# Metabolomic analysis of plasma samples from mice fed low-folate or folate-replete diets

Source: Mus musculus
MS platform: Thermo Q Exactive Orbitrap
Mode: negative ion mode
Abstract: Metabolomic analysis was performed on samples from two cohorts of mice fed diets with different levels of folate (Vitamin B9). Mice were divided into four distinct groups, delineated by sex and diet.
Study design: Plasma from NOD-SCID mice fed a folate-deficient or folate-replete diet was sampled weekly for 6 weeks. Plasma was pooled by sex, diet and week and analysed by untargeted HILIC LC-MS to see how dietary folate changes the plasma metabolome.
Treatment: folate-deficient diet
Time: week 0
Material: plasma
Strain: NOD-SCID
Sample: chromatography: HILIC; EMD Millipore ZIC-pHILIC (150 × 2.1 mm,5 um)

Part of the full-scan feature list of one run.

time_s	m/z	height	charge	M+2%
111	338.234	5.3e5	-	-
111	269.140	5.1e5	-	-
111	342.265	5.1e5	-	-
111	340.250	5.0e5	-	-
111	471.334	4.9e5	-	-
111	241.163	4.2e5	-	-
111	382.224	4.0e5	-	-
111	542.326	3.4e5	-	-
111	90.954	3.2e5	-	-
111	323.224	2.9e5	-	-
111	398.219	2.9e5	-	-
111	187.117	2.7e5	-	-
111	362.211	2.6e5	-	-
111	498.263	2.4e5	-	-
111	264.161	2.2e5	-	-
111	264.197	2.1e5	-	-
111	319.204	2.0e5	-	-
112	197.119	5.5e5	-	-
112	478.295	5.5e5	1	-
112	152.996	4.8e5	-	-
112	370.224	4.6e5	-	-
112	400.235	4.4e5	-	-
112	300.255	4.3e5	-	-
112	354.229	4.3e5	-	-
112	254.249	3.9e5	-	-
112	570.344	3.8e5	-	-
112	488.279	3.6e5	-	-
112	519.329	3.3e5	-	-
112	323.188	3.2e5	-	-
112	217.145	3.2e5	-	-
112	279.161	3.1e5	-	-
112	180.019	3.0e5	-	-
112	501.344	2.9e5	-	-
112	430.282	2.9e5	-	-
112	550.316	2.7e5	-	-
112	280.192	2.5e5	-	-
112	411.076	2.3e5	-	-
112	528.318	1.9e5	-	-
112	482.240	1.8e5	-	-
112	371.245	1.8e5	-	-
112	335.223	1.7e5	-	-
113	226.145	4.8e5	-	-
113	240.197	4.8e5	-	-
113	372.240	4.8e5	-	-
113	250.169	3.9e5	-	-
113	242.213	3.6e5	-	-
113	228.155	3.0e5	-	-
113	457.318	3.0e5	-	-
113	153.129	2.6e5	-	-
113	325.250	2.5e5	-	-
113	336.182	2.1e5	-	-
113	455.220	2.0e5	-	-
113	429.302	2.0e5	-	-
115	285.208	5.0e5	-	-
115	198.150	4.0e5	-	-
115	226.182	3.8e5	-	-
115	578.312	3.2e5	-	-
115	849.606	2.6e5	-	-
115	512.324	2.5e5	-	-
115	387.240	2.4e5	-	-
115	194.119	2.1e5	-	-
116	282.208	5.2e5	-	-
116	305.224	5.0e5	-	-
116	271.192	4.7e5	-	-
116	167.108	4.6e5	-	-
116	326.198	4.5e5	-	-
116	252.161	4.0e5	-	-
116	312.182	3.3e5	-	-
116	364.227	3.1e5	-	-
116	249.161	3.1e5	-	-
116	499.328	3.0e5	-	-
116	243.161	3.0e5	-	-
116	342.193	2.9e5	-	-
116	212.166	2.9e5	-	-
116	423.252	2.4e5	-	-
116	542.310	2.2e5	-	-
116	484.258	1.7e5	-	-
116	360.204	1.5e5	-	-
116	250.145	1.5e5	-	-
117	169.087	4.8e5	-	-
117	311.234	4.5e5	-	-
117	357.229	4.0e5	-	-
117	325.203	4.0e5	-	-
117	199.134	3.6e5	-	-
117	468.250	3.3e5	-	-
117	268.192	3.2e5	-	-
117	149.010	3.1e5	-	-
117	303.092	3.0e5	-	-
117	347.264	2.8e5	-	-
117	210.150	2.7e5	-	-
117	425.267	2.7e5	-	-
117	242.153	1.9e5	-	-
117	145.087	1.9e5	-	-
117	156.082	1.6e5	-	-
117	335.198	1.5e5	-	-
118	183.103	5.4e5	-	-
118	305.107	4.4e5	-	-
118	301.203	3.0e5	-	-
118	90.954	2.4e5	-	-
118	407.221	2.4e5	-	-
118	485.312	2.0e5	-	-
118	337.214	1.7e5	-	-
118	470.277	1.7e5	-	-
118	381.240	1.6e5	-	-
118	465.283	1.5e5	-	-
118	540.331	1.5e5	-	-
119	297.219	4.9e5	-	-
119	363.019	4.7e5	-	-
119	495.329	3.2e5	-	-
119	182.119	2.8e5	-	-
119	351.019	2.5e5	-	-
119	295.156	2.3e5	-	-
119	214.182	2.1e5	-	-
119	487.328	1.9e5	-	-
119	238.145	1.9e5	-	-
119	177.092	1.9e5	-	-
119	221.082	1.5e5	-	-
120	258.208	5.6e5	-	-
120	167.119	3.1e5	-	-
120	370.188	2.6e5	-	-
120	290.144	2.2e5	-	-
120	286.203	2.1e5	-	-
120	556.283	1.6e5	-	-
120	208.098	1.5e5	-	-
120	181.124	1.5e5	-	-
121	303.219	5.2e5	-	-
121	300.219	5.1e5	-	-
121	198.114	4.3e5	-	-
121	399.251	4.3e5	-	-
121	338.198	3.9e5	-	-
121	271.155	3.2e5	-	-
121	283.203	2.9e5	-	-
121	397.235	2.7e5	-	-
121	194.083	2.6e5	-	-
121	339.230	2.3e5	-	-
121	367.225	1.9e5	-	-
123	119.050	5.1e5	-	-
123	153.104	4.3e5	-	-
123	254.177	4.1e5	-	-
123	272.187	3.3e5	-	-
123	259.192	2.9e5	-	-
123	425.231	2.8e5	-	-
123	143.072	2.3e5	-	-
123	127.113	1.9e5	-	-
123	373.207	1.8e5	-	-
123	312.227	1.7e5	-	-
123	698.491	1.7e5	-	-
123	498.357	1.6e5	-	-
123	358.188	1.3e5	-	-
124	251.141	3.5e5	-	-
124	116.935	2.8e5	-	-
124	171.122	2.5e5	-	-
124	180.140	1.8e5	-	-
124	383.256	1.3e5	-	-
125	316.177	4.1e5	-	-
125	484.341	3.2e5	-	-
125	328.177	3.0e5	-	-
125	217.018	2.9e5	-	-
125	229.145	2.6e5	-	-
125	248.093	2.4e5	-	-
125	225.150	1.7e5	-	-
125	239.129	1.4e5	-	-
126	186.150	3.9e5	-	-
126	209.082	2.9e5	-	-
126	325.214	2.3e5	-	-
126	282.172	2.3e5	-	-
126	415.198	2.0e5	-	-
127	249.150	5.4e5	-	-
127	337.040	3.3e5	-	-
127	371.256	3.0e5	-	-
127	391.286	2.9e5	-	-
127	499.308	2.9e5	-	-
127	142.100	2.8e5	-	-
127	238.109	2.7e5	-	-
127	362.256	2.6e5	-	-
127	470.325	2.5e5	-	-
127	239.141	2.2e5	-	-
127	318.229	2.1e5	-	-
127	159.085	1.8e5	-	-
128	281.161	4.7e5	-	-
128	275.125	4.6e5	-	-
128	211.098	3.9e5	-	-
128	213.161	3.7e5	-	-
128	415.246	3.6e5	-	-
128	601.329	3.2e5	-	-
128	274.203	3.0e5	-	-
128	369.241	2.9e5	-	-
128	279.136	2.6e5	-	-
128	262.132	2.2e5	-	-
128	305.161	2.0e5	-	-
128	381.205	1.8e5	-	-
128	341.245	1.7e5	-	-
128	426.250	1.7e5	-	-
128	153.092	1.7e5	-	-
130	254.140	5.4e5	-	-
130	257.140	5.2e5	-	-
130	172.135	4.9e5	-	-
130	283.192	4.7e5	-	-
130	201.114	4.6e5	-	-
130	99.009	4.4e5	-	-
130	213.114	4.1e5	-	-
130	361.224	4.0e5	-	-
130	281.176	3.8e5	-	-
130	231.124	3.8e5	-	-
130	554.383	3.5e5	-	-
130	259.131	3.4e5	-	-
130	163.106	3.3e5	-	-
130	360.240	3.3e5	-	-
130	278.140	3.1e5	-	-
130	383.220	3.0e5	-	-
130	211.134	3.0e5	-	-
130	245.140	2.9e5	-	-
130	401.230	2.7e5	-	-
130	195.176	2.6e5	-	-
130	227.129	2.6e5	-	-
130	413.266	2.4e5	-	-
130	311.198	2.4e5	-	-
130	388.198	2.3e5	-	-
130	109.030	2.3e5	-	-
130	380.258	2.2e5	-	-
130	353.209	2.1e5	-	-
130	414.250	2.1e5	-	-
130	387.215	2.0e5	-	-
130	164.095	1.9e5	-	-
130	442.245	1.9e5	-	-
130	314.162	1.9e5	-	-
130	188.039	1.9e5	-	-
130	340.177	1.8e5	-	-
130	444.261	1.7e5	-	-
130	386.183	1.6e5	-	-
130	317.198	1.6e5	-	-
130	327.182	1.6e5	-	-
130	316.214	1.6e5	-	-
130	201.077	1.6e5	-	-
130	403.235	1.5e5	-	-
130	297.135	1.5e5	-	-
130	285.171	1.4e5	-	-
130	286.130	1.3e5	-	-
130	326.162	1.3e5	-	-
130	213.077	1.2e5	-	-
131	331.177	5.6e5	-	-
131	237.134	5.5e5	-	-
131	127.077	5.4e5	-	-
131	274.166	5.2e5	-	-
131	173.082	4.9e5	-	-
131	284.151	4.8e5	-	-
131	125.097	4.3e5	-	-
131	149.061	4.3e5	-	-
131	273.171	4.2e5	-	-
131	199.098	4.2e5	-	-
131	197.119	4.1e5	-	-
131	135.009	4.1e5	-	-
131	219.124	3.9e5	-	-
131	185.028	3.8e5	-	-
131	199.146	3.6e5	-	-
131	252.125	3.5e5	-	-
131	361.188	3.5e5	-	-
131	327.193	3.4e5	-	-
131	217.109	3.2e5	-	-
131	288.182	3.2e5	-	-
131	302.161	3.1e5	-	-
131	298.167	3.1e5	-	-
131	277.677	3.1e5	-	-
131	313.203	3.0e5	-	-
131	255.161	2.9e5	-	-
131	277.112	2.9e5	-	-
131	307.156	2.9e5	-	-
131	373.188	2.8e5	-	-
131	196.098	2.8e5	-	-
131	299.151	2.8e5	-	-
131	343.188	2.7e5	-	-
131	387.203	2.7e5	-	-
131	241.145	2.6e5	-	-
131	154.088	2.6e5	-	-
131	215.129	2.5e5	-	-
131	270.669	2.5e5	-	-
131	256.119	2.5e5	-	-
131	163.077	2.4e5	-	-
131	299.187	2.4e5	-	-
131	241.109	2.4e5	-	-
131	297.183	2.3e5	-	-
131	355.177	2.2e5	-	-
131	568.363	2.2e5	-	-
131	343.177	2.0e5	-	-
131	269.176	2.0e5	-	-
131	168.140	2.0e5	-	-
131	261.135	1.9e5	-	-
131	556.363	1.9e5	-	-
131	398.219	1.9e5	-	-
131	414.214	1.9e5	-	-
131	215.093	1.9e5	-	-
131	296.151	1.8e5	-	-
131	312.146	1.7e5	-	-
131	302.198	1.7e5	-	-
131	222.114	1.6e5	-	-
131	271.119	1.6e5	-	-
131	266.104	1.6e5	-	-
131	530.280	1.6e5	-	-
131	401.219	1.3e5	-	-
131	197.082	1.0e5	-	-
132	236.093	4.9e5	-	-
132	184.098	4.3e5	-	-
132	202.109	3.4e5	-	-
132	400.198	3.4e5	-	-
132	416.230	3.1e5	-	-
132	287.151	1.8e5	-	-
132	554.348	1.7e5	-	-
133	542.345	1.8e5	-	-
134	351.159	5.2e5	-	-
134	386.219	4.3e5	1	-
134	164.072	2.0e5	-	-
135	182.046	3.5e5	-	-
135	321.148	2.7e5	-	-
135	125.900	1.9e5	-	-
135	163.040	1.8e5	-	-
135	329.209	1.2e5	-	-
135	264.101	1.2e5	-	-
135	764.569	8.5e4	-	-
135	528.330	8.3e4	-	-
135	671.468	7.9e4	-	-
135	94.069	7.5e4	-	-
136	215.002	3.1e5	-	-
136	317.034	8.5e4	-	-
136	857.525	8.2e4	-	-
136	873.611	8.0e4	-	-
136	280.123	7.2e4	-	-
136	283.167	6.3e4	-	-
136	129.051	4.9e4	-	-
138	498.319	4.5e5	1	-
138	144.046	1.5e5	-	-
138	223.029	9.5e4	-	-
138	242.050	6.8e4	-	-
138	241.120	6.2e4	-	-
139	139.007	2.3e5	-	-
139	170.997	2.3e5	-	-
139	293.016	1.5e5	-	-
139	193.108	1.3e5	-	-
139	105.056	1.2e5	-	-
139	176.987	8.9e4	-	-
139	234.975	7.5e4	-	-
139	251.129	6.6e4	-	-
140	239.998	3.3e5	-	-
140	229.108	2.7e5	-	-
140	239.060	1.9e5	-	-
140	194.906	1.4e5	-	-
140	221.155	7.4e4	-	-
140	140.072	7.4e4	-	-
140	756.560	6.7e4	-	-
140	700.504	5.3e4	-	-
141	222.027	3.3e5	-	-
141	232.024	1.2e5	-	-
141	146.025	1.2e5	-	-
141	139.113	1.1e5	-	-
141	174.023	8.9e4	-	-
141	202.145	8.4e4	-	-
141	861.555	5.1e4	-	-
141	277.145	4.3e4	-	-
142	167.119	4.1e5	1	-
142	93.034	3.0e5	-	-
142	248.656	2.2e5	2	-
142	213.964	7.3e4	-	-
143	112.986	2.6e5	-	-
143	206.997	9.2e4	-	-
143	336.899	4.7e4	-	-
145	172.983	4.8e5	-	-
145	79.957	2.6e5	-	-
145	218.997	1.3e5	-	-
145	672.320	1.2e5	1	-
145	248.974	9.5e4	-	-
145	873.676	9.0e4	1	-
145	686.337	9.0e4	-	-
145	700.352	4.9e4	-	-
145	874.620	4.8e4	-	-
146	172.978	1.1e5	-	-
146	113.061	6.6e4	-	-
146	197.082	5.1e4	-	-
147	726.517	6.8e4	-	-
147	219.170	4.3e4	-	-
148	368.973	1.9e5	-	-
148	269.046	1.8e5	-	-
148	469.129	1.5e5	1	-
148	593.151	1.2e5	-	-
148	384.080	6.0e4	-	-
148	174.984	4.4e4	-	-
149	185.082	4.7e5	-	-
149	144.103	3.4e5	-	-
149	151.040	2.5e5	-	-
149	149.001	1.6e5	-	-
149	136.017	7.9e4	-	-
149	164.036	6.1e4	-	-
149	766.544	5.0e4	-	-
150	74.025	7.3e4	-	-
150	205.160	5.9e4	-	-
150	194.119	4.2e4	-	-
152	106.041	1.6e5	-	-
152	138.020	1.0e5	-	-
152	188.003	7.9e4	-	-
153	215.141	6.9e4	-	-
153	203.998	5.2e4	-	-
154	74.991	1.6e5	-	-
